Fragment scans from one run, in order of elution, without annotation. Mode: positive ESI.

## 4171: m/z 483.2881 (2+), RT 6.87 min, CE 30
strong (>30%): 70.0654 215.1398
medium (5-30%): 74.0601 86.0967 183.1496 211.1441 316.1874 638.3524 733.4207 751.4376
weak (<5%): 126.0548 215.1179 537.3093 752.4411

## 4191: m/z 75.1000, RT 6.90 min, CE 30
strong (>30%): 75.0999
weak (<5%): 54.9244

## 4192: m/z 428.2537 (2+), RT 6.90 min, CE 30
strong (>30%): 70.0654
medium (5-30%): 72.0810 197.1292 263.1397 296.1998 298.1761 360.1926 397.2454 496.3141 593.3687
weak (<5%): 297.1872

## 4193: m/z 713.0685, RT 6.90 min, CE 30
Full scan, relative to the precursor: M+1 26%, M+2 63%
strong (>30%): 177.0447 179.0413 285.0477 287.0459 338.0506 340.0496
medium (5-30%): 71.0370 88.0638 183.0934 283.0519 336.0583 364.4269 562.3671 619.9909

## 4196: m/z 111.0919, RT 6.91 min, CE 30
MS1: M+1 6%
strong (>30%): 111.0919
medium (5-30%): 70.0653

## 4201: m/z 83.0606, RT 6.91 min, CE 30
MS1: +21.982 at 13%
strong (>30%): 83.0606
weak (<5%): 56.0498

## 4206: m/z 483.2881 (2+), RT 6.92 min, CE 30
strong (>30%): 70.0653 215.1398
medium (5-30%): 86.0967 183.1501 211.1447 304.1680 308.1971 733.4221 751.4348
weak (<5%): 216.1422 409.2437 412.2844 638.3444 737.4214

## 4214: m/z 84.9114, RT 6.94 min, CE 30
strong (>30%): 84.9115

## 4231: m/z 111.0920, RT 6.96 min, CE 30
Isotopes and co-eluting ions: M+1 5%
strong (>30%): 111.0920
medium (5-30%): 70.0654

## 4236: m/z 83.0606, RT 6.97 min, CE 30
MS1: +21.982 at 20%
strong (>30%): 83.0606
weak (<5%): 56.0499

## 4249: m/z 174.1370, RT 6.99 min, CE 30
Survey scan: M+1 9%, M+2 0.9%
strong (>30%): 128.1312
medium (5-30%): 127.1251 174.1370

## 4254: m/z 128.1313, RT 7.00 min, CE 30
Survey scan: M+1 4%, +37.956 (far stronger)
strong (>30%): 128.1313
medium (5-30%): 108.0859 109.0922
weak (<5%): 97.0925 99.1080 100.1141 110.0984

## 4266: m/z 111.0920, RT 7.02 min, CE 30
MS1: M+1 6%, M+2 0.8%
strong (>30%): 111.0920
medium (5-30%): 70.0654

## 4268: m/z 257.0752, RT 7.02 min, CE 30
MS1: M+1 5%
strong (>30%): 257.0752
weak (<5%): 100.9050 125.0713 167.0432

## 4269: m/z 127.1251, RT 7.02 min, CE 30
strong (>30%): 127.1251
medium (5-30%): 107.0794 108.0861
weak (<5%): 109.0923

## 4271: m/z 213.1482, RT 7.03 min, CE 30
strong (>30%): 151.0918 195.1151 196.1212
medium (5-30%): 95.0493 141.0008 150.0856 151.1251 152.0982 158.0275 194.1092

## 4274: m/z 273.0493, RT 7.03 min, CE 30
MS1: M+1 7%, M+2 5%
strong (>30%): 273.0490
weak (<5%): 59.4098 70.7468 112.6672 135.6041 159.1367 198.2845 199.3578 236.8356

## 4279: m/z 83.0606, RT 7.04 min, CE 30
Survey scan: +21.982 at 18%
strong (>30%): 83.0606
weak (<5%): 56.0499

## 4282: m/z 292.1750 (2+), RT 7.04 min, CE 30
strong (>30%): 85.0286
medium (5-30%): 55.0545 60.0813 67.0544 79.0543 81.0702 88.0393 91.0541 93.0700 95.0855 105.0704 107.0858 119.0855 131.0858 133.1015 144.1025 148.5965 155.6042 161.6053 162.1129 168.6125 201.6368 222.6602 272.1877 284.1870 301.2175 352.2473 418.2966

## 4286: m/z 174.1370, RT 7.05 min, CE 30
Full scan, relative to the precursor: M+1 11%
strong (>30%): 128.1313
medium (5-30%): 127.1251 174.1376

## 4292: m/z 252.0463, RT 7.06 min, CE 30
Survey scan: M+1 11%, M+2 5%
strong (>30%): 53.0746 100.0236 202.1621

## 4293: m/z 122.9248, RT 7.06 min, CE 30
strong (>30%): 58.3017 95.8769

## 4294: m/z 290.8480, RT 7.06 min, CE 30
strong (>30%): 122.9248
medium (5-30%): 206.8867

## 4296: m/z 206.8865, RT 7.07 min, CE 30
strong (>30%): 122.9249

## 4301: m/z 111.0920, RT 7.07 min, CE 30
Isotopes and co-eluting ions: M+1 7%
strong (>30%): 111.0920
medium (5-30%): 70.0654

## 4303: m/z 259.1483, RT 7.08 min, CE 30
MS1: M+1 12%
strong (>30%): 198.9351
medium (5-30%): 93.8833

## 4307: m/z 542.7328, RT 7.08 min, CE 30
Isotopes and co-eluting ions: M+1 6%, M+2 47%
strong (>30%): 122.9249 206.8866
medium (5-30%): 290.8481

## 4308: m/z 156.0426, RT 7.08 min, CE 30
strong (>30%): 113.1076 156.0427
medium (5-30%): 74.0966 130.0632

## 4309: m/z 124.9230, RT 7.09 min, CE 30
strong (>30%): 66.9003 69.9910 114.8476

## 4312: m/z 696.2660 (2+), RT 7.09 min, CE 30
strong (>30%): 654.2852 1225.5820 1269.6096 1270.6084
medium (5-30%): 122.9249 654.7869 886.4013 916.5055 961.5339 1044.5671 1045.5703 1072.5564 1116.5833 1226.5867 1263.5404 1264.5259
weak (<5%): 197.7611 651.7526 803.4209 1088.5856

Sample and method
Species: Homo sapiens
Mass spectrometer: Thermo Q Exactive Plus Orbitrap
Study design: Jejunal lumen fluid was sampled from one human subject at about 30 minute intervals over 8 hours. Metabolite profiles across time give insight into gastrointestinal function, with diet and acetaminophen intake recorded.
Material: jejunum lumen supernatant
Time: time point 17
Method: HILIC, positive mode
Sample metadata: factor: Time point 17
Study: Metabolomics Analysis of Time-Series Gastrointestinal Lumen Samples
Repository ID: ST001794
